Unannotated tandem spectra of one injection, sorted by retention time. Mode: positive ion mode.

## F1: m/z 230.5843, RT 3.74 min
| m/z | rel. int. |
|---|---|
| 77.044 | 9 |
| 95.055 | 11 |
| 105.040 | 100 |
| 106.043 | 11 |
| 119.008 | 3 |
| 149.068 | 49 |
| 150.071 | 8 |
| 161.000 | 10 |
| 163.036 | 4 |
| 179.011 | 25 |
| 197.023 | 39 |
| 198.027 | 3 |
| 215.034 | 64 |
| 216.037 | 5 |

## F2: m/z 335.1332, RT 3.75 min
| m/z | rel. int. |
|---|---|
| 105.039 | 100 |
| 145.024 | 7 |
| 149.068 | 26 |
| 161.000 | 9 |
| 163.037 | 20 |
| 179.012 | 23 |
| 181.048 | 16 |
| 197.023 | 39 |
| 207.066 | 14 |
| 215.034 | 70 |
| 225.076 | 11 |
| 230.083 | 97 |
| 267.069 | 36 |
| 285.080 | 55 |

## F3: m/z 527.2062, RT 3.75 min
| m/z | rel. int. |
|---|---|
| 140.055 | 2 |
| 153.064 | 9 |
| 154.071 | 3 |
| 155.080 | 5 |
| 181.059 | 100 |
| 182.063 | 10 |
| 185.091 | 24 |
| 186.092 | 2 |
| 199.071 | 6 |
| 325.110 | 5 |
| 343.124 | 2 |
| 524.340 | 3 |

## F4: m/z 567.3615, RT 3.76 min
| m/z | rel. int. |
|---|---|
| 87.049 | 23 |
| 89.065 | 86 |
| 111.050 | 20 |
| 133.093 | 100 |
| 137.067 | 15 |
| 155.079 | 22 |
| 177.121 | 29 |
| 213.135 | 17 |
| 239.162 | 12 |
| 243.136 | 12 |
| 287.165 | 12 |
| 564.324 | 36 |
| 564.829 | 21 |
| 565.327 | 13 |

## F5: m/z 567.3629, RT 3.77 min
| m/z | rel. int. |
|---|---|
| 87.049 | 22 |
| 89.065 | 84 |
| 95.054 | 12 |
| 111.049 | 22 |
| 133.093 | 100 |
| 137.067 | 17 |
| 155.079 | 27 |
| 177.122 | 33 |
| 199.106 | 13 |
| 213.136 | 23 |
| 243.135 | 15 |
| 281.166 | 13 |
| 564.322 | 32 |
| 564.826 | 19 |

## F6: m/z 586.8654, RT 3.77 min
| m/z | rel. int. |
|---|---|
| 87.049 | 17 |
| 89.065 | 67 |
| 111.050 | 12 |
| 133.093 | 100 |
| 137.067 | 13 |
| 155.079 | 17 |
| 177.122 | 28 |
| 217.117 | 12 |
| 261.146 | 18 |
| 305.174 | 19 |
| 349.202 | 17 |
| 393.230 | 25 |
| 437.261 | 25 |
| 481.290 | 16 |

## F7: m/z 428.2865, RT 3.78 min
| m/z | rel. int. |
|---|---|
| 73.034 | 23 |
| 80.059 | 15 |
| 87.050 | 12 |
| 89.065 | 100 |
| 102.074 | 22 |
| 105.040 | 20 |
| 124.088 | 9 |
| 133.093 | 76 |
| 149.065 | 8 |
| 177.122 | 12 |
| 181.063 | 9 |
| 233.092 | 9 |
| 251.098 | 8 |
| 425.240 | 8 |

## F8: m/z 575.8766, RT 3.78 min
| m/z | rel. int. |
|---|---|
| 87.049 | 19 |
| 89.065 | 75 |
| 111.049 | 15 |
| 133.093 | 100 |
| 155.080 | 22 |
| 177.121 | 33 |
| 217.117 | 16 |
| 305.176 | 20 |
| 349.203 | 18 |
| 365.158 | 63 |
| 366.160 | 19 |
| 393.233 | 21 |
| 437.259 | 22 |
| 481.287 | 13 |

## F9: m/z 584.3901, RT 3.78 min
| m/z | rel. int. |
|---|---|
| 87.049 | 21 |
| 89.065 | 73 |
| 111.051 | 16 |
| 133.093 | 100 |
| 155.079 | 20 |
| 177.122 | 40 |
| 243.136 | 15 |
| 261.144 | 21 |
| 287.164 | 15 |
| 305.174 | 19 |
| 349.204 | 24 |
| 393.232 | 30 |
| 437.260 | 29 |
| 481.290 | 18 |

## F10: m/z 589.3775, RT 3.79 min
| m/z | rel. int. |
|---|---|
| 87.049 | 19 |
| 89.065 | 82 |
| 111.050 | 18 |
| 133.093 | 100 |
| 137.068 | 12 |
| 155.079 | 21 |
| 177.122 | 29 |
| 199.107 | 12 |
| 243.136 | 12 |
| 287.166 | 13 |
| 393.233 | 10 |
| 586.338 | 48 |
| 586.840 | 29 |
| 587.341 | 16 |

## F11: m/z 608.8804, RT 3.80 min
| m/z | rel. int. |
|---|---|
| 87.050 | 16 |
| 89.065 | 64 |
| 133.093 | 100 |
| 155.079 | 16 |
| 177.122 | 34 |
| 217.116 | 14 |
| 243.136 | 14 |
| 261.146 | 22 |
| 287.165 | 14 |
| 305.174 | 23 |
| 349.202 | 21 |
| 393.231 | 27 |
| 437.260 | 26 |
| 481.289 | 19 |

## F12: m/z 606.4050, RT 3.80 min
| m/z | rel. int. |
|---|---|
| 87.050 | 18 |
| 89.065 | 68 |
| 111.050 | 14 |
| 133.093 | 100 |
| 155.079 | 17 |
| 177.122 | 35 |
| 217.117 | 15 |
| 261.145 | 22 |
| 287.165 | 15 |
| 305.173 | 20 |
| 349.202 | 24 |
| 393.232 | 28 |
| 437.261 | 31 |
| 481.290 | 21 |

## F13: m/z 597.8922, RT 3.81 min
| m/z | rel. int. |
|---|---|
| 87.050 | 16 |
| 89.065 | 72 |
| 111.050 | 15 |
| 133.093 | 100 |
| 151.047 | 23 |
| 155.079 | 21 |
| 177.122 | 36 |
| 199.107 | 14 |
| 261.145 | 13 |
| 305.174 | 16 |
| 349.203 | 16 |
| 393.231 | 20 |
| 437.261 | 25 |
| 481.290 | 19 |

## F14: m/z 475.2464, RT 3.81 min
| m/z | rel. int. |
|---|---|
| 130.072 | 13 |
| 156.089 | 6 |
| 183.102 | 21 |
| 184.086 | 56 |
| 185.090 | 7 |
| 188.080 | 10 |
| 229.110 | 100 |
| 230.113 | 14 |
| 233.089 | 5 |
| 257.104 | 6 |
| 267.136 | 6 |
| 472.285 | 54 |
| 472.786 | 30 |
| 473.288 | 14 |

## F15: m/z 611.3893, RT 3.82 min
| m/z | rel. int. |
|---|---|
| 87.049 | 15 |
| 89.065 | 58 |
| 111.050 | 13 |
| 133.093 | 84 |
| 137.067 | 11 |
| 155.079 | 15 |
| 177.122 | 28 |
| 305.175 | 11 |
| 393.233 | 15 |
| 437.261 | 15 |
| 481.289 | 11 |
| 608.353 | 100 |
| 608.855 | 60 |
| 609.356 | 29 |

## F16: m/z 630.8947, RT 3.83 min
| m/z | rel. int. |
|---|---|
| 87.049 | 16 |
| 89.065 | 67 |
| 111.051 | 13 |
| 133.093 | 100 |
| 155.079 | 16 |
| 177.122 | 34 |
| 199.107 | 13 |
| 261.146 | 17 |
| 287.165 | 12 |
| 305.174 | 17 |
| 349.203 | 18 |
| 393.232 | 21 |
| 437.261 | 23 |
| 481.289 | 15 |

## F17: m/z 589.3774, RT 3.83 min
| m/z | rel. int. |
|---|---|
| 87.049 | 23 |
| 89.065 | 92 |
| 111.050 | 14 |
| 113.066 | 11 |
| 133.093 | 100 |
| 155.079 | 15 |
| 177.122 | 31 |
| 199.107 | 10 |
| 239.161 | 12 |
| 243.138 | 10 |
| 277.207 | 11 |
| 586.337 | 37 |
| 586.836 | 26 |
| 587.339 | 16 |

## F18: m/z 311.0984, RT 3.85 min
| m/z | rel. int. |
|---|---|
| 92.055 | 20 |
| 108.050 | 35 |
| 127.057 | 3 |
| 141.061 | 4 |
| 154.070 | 10 |
| 155.078 | 8 |
| 156.020 | 44 |
| 156.086 | 100 |
| 157.088 | 7 |
| 173.068 | 7 |
| 218.035 | 8 |
| 230.093 | 5 |
| 245.117 | 13 |
| 311.098 | 21 |

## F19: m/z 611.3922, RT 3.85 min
| m/z | rel. int. |
|---|---|
| 87.049 | 16 |
| 89.065 | 67 |
| 111.051 | 10 |
| 131.077 | 10 |
| 133.093 | 100 |
| 137.067 | 8 |
| 155.079 | 15 |
| 177.122 | 30 |
| 199.107 | 8 |
| 239.162 | 9 |
| 287.165 | 8 |
| 311.099 | 9 |
| 608.352 | 22 |
| 608.855 | 15 |

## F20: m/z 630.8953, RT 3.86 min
| m/z | rel. int. |
|---|---|
| 87.049 | 20 |
| 89.065 | 74 |
| 111.050 | 12 |
| 133.093 | 100 |
| 155.079 | 18 |
| 177.122 | 36 |
| 199.107 | 13 |
| 287.165 | 11 |
| 305.174 | 12 |
| 311.098 | 11 |
| 349.203 | 13 |
| 393.232 | 18 |
| 437.261 | 19 |
| 481.289 | 16 |

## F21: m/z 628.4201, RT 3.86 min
| m/z | rel. int. |
|---|---|
| 87.050 | 20 |
| 89.065 | 72 |
| 111.051 | 14 |
| 133.093 | 100 |
| 155.079 | 14 |
| 177.122 | 34 |
| 243.137 | 13 |
| 305.175 | 17 |
| 311.099 | 32 |
| 349.204 | 15 |
| 393.231 | 18 |
| 437.262 | 21 |
| 481.289 | 18 |
| 525.318 | 15 |

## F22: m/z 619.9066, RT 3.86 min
| m/z | rel. int. |
|---|---|
| 89.065 | 45 |
| 133.093 | 57 |
| 155.079 | 11 |
| 156.085 | 10 |
| 177.122 | 20 |
| 311.099 | 100 |
| 312.100 | 13 |
| 349.202 | 10 |
| 393.232 | 10 |
| 393.993 | 9 |
| 437.260 | 12 |
| 478.015 | 14 |
| 540.037 | 39 |
| 558.046 | 15 |

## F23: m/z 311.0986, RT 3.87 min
| m/z | rel. int. |
|---|---|
| 92.055 | 24 |
| 108.051 | 40 |
| 127.057 | 4 |
| 141.061 | 4 |
| 154.070 | 11 |
| 155.077 | 8 |
| 156.020 | 40 |
| 156.086 | 100 |
| 157.088 | 6 |
| 173.068 | 8 |
| 218.035 | 8 |
| 230.093 | 5 |
| 245.118 | 11 |
| 311.099 | 17 |

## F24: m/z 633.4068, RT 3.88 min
| m/z | rel. int. |
|---|---|
| 87.049 | 17 |
| 89.065 | 67 |
| 111.050 | 11 |
| 133.093 | 100 |
| 134.096 | 8 |
| 137.068 | 11 |
| 155.079 | 15 |
| 177.122 | 35 |
| 199.107 | 8 |
| 243.137 | 10 |
| 287.166 | 10 |
| 630.368 | 28 |
| 630.869 | 19 |
| 631.371 | 10 |

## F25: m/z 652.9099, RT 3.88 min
| m/z | rel. int. |
|---|---|
| 87.049 | 16 |
| 89.065 | 65 |
| 133.093 | 100 |
| 155.080 | 16 |
| 177.122 | 39 |
| 261.145 | 15 |
| 287.164 | 13 |
| 305.175 | 17 |
| 337.124 | 20 |
| 349.203 | 16 |
| 393.232 | 24 |
| 437.261 | 27 |
| 481.291 | 22 |
| 525.319 | 15 |

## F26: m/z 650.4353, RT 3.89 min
| m/z | rel. int. |
|---|---|
| 87.049 | 18 |
| 89.065 | 64 |
| 133.093 | 100 |
| 155.079 | 12 |
| 177.122 | 39 |
| 261.146 | 15 |
| 287.165 | 14 |
| 305.175 | 18 |
| 337.124 | 32 |
| 349.202 | 16 |
| 393.233 | 27 |
| 437.261 | 25 |
| 481.290 | 25 |
| 525.321 | 14 |

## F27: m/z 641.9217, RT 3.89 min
| m/z | rel. int. |
|---|---|
| 87.049 | 16 |
| 89.065 | 63 |
| 131.078 | 9 |
| 133.093 | 100 |
| 155.079 | 13 |
| 177.122 | 30 |
| 239.162 | 9 |
| 243.136 | 10 |
| 283.191 | 9 |
| 349.204 | 11 |
| 393.232 | 16 |
| 437.259 | 19 |
| 481.291 | 15 |
| 525.320 | 10 |

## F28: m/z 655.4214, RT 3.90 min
| m/z | rel. int. |
|---|---|
| 87.049 | 16 |
| 89.065 | 71 |
| 111.050 | 14 |
| 133.093 | 100 |
| 137.068 | 11 |
| 155.079 | 14 |
| 177.123 | 32 |
| 199.109 | 10 |
| 393.232 | 10 |
| 437.262 | 13 |
| 481.292 | 12 |
| 652.383 | 65 |
| 652.884 | 41 |
| 653.386 | 22 |

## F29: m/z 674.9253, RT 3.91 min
| m/z | rel. int. |
|---|---|
| 87.050 | 17 |
| 89.065 | 63 |
| 133.093 | 100 |
| 155.079 | 13 |
| 177.122 | 42 |
| 243.136 | 12 |
| 261.147 | 12 |
| 287.165 | 13 |
| 305.175 | 16 |
| 349.204 | 19 |
| 393.232 | 19 |
| 437.261 | 25 |
| 481.289 | 20 |
| 525.319 | 13 |

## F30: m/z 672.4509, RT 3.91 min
| m/z | rel. int. |
|---|---|
| 87.050 | 14 |
| 89.065 | 66 |
| 133.093 | 100 |
| 155.080 | 14 |
| 177.122 | 42 |
| 239.162 | 13 |
| 261.146 | 13 |
| 287.166 | 13 |
| 305.176 | 17 |
| 349.203 | 18 |
| 393.231 | 19 |
| 437.262 | 28 |
| 481.290 | 26 |
| 525.319 | 17 |

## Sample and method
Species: Homo sapiens
Mass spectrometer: maXis
Preparation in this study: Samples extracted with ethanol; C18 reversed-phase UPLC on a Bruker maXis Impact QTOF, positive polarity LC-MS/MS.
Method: C18 RP-UPLC maXis Impact positive mode
Clinical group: healthy late preterm infant
Material: feces
